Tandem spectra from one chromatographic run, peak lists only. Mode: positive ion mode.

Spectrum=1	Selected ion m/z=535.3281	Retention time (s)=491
251.045(31)
252.044(7)
307.109(49)
308.111(9)
363.171(100)
364.177(24)
365.185(5)
419.235(31)
420.236(7)
441.216(6)
442.216(4)
475.296(5)
497.276(80)
498.284(13)

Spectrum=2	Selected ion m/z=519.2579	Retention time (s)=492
120.088(7)
158.093(7)
195.060(6)
251.049(11)
307.111(34)
308.110(8)
351.242(8)
363.172(38)
364.165(11)
419.229(10)
420.235(7)
505.444(6)
517.211(6)
519.258(100)

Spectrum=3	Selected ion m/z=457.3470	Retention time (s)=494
101.063(6)
124.051(6)
127.092(4)
135.123(4)
145.097(4)
157.084(4)
241.173(3)
242.171(4)
293.835(6)
313.208(4)
355.074(4)
357.705(4)
393.246(4)
457.347(100)

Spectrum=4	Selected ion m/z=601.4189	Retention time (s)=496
149.059(23)
163.112(51)
219.175(31)
267.122(62)
323.183(100)
324.187(44)
327.230(29)
331.208(23)
389.252(28)
415.170(36)
447.287(49)
471.240(23)
505.334(29)
563.377(26)

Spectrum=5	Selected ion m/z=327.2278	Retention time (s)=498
93.065(8)
95.090(8)
109.100(9)
121.098(10)
129.072(9)
133.065(8)
169.133(9)
197.880(9)
212.163(8)
215.161(8)
224.858(8)
225.162(9)
240.159(10)
327.228(100)

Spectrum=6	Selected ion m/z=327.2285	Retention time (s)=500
85.081(12)
135.118(14)
136.086(11)
197.128(10)
206.149(11)
210.891(12)
222.133(10)
222.860(12)
232.868(12)
233.090(11)
265.243(14)
325.210(16)
325.269(11)
327.229(100)

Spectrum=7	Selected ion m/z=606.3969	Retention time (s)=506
177.112(9)
183.058(8)
184.886(8)
242.104(14)
267.173(8)
327.232(26)
331.254(8)
333.239(9)
349.188(8)
354.266(8)
369.125(9)
549.349(15)
604.447(9)
606.392(100)

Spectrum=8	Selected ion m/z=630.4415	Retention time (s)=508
117.091(79)
175.130(37)
233.178(42)
283.264(72)
298.195(33)
301.116(37)
302.145(39)
325.229(47)
327.230(100)
331.208(43)
389.249(61)
390.250(44)
447.289(54)
506.343(39)

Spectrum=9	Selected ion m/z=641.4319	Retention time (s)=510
105.067(8)
111.096(6)
175.091(7)
301.146(7)
327.226(10)
371.723(7)
373.235(7)
389.247(7)
399.805(7)
404.213(6)
447.288(12)
448.319(7)
563.372(15)
641.430(100)

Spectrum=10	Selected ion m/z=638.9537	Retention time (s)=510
117.089(68)
133.086(45)
172.104(48)
184.890(59)
186.123(48)
327.230(97)
331.216(70)
332.257(89)
351.243(83)
389.253(100)
447.295(47)
561.359(51)
563.365(50)
621.425(45)

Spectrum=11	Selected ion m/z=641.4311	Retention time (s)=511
107.085(8)
137.008(9)
286.244(9)
287.232(12)
301.162(11)
327.225(8)
328.239(9)
329.211(9)
329.251(8)
332.254(58)
333.270(12)
505.327(15)
563.381(11)
641.428(100)

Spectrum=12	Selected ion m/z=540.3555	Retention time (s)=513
106.086(58)
117.038(58)
133.063(52)
144.077(61)
163.082(63)
177.115(100)
194.051(52)
215.112(50)
256.268(54)
283.262(93)
284.275(88)
359.229(51)
537.605(51)
540.352(94)

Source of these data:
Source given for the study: environmental samples
Mass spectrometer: maXis
Preparation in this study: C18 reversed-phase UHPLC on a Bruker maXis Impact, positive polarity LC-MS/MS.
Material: bacterial isolate
Setting: cave
Data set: Cave Bacteria Metabolic Profiling
Keywords: Cave Bacteria
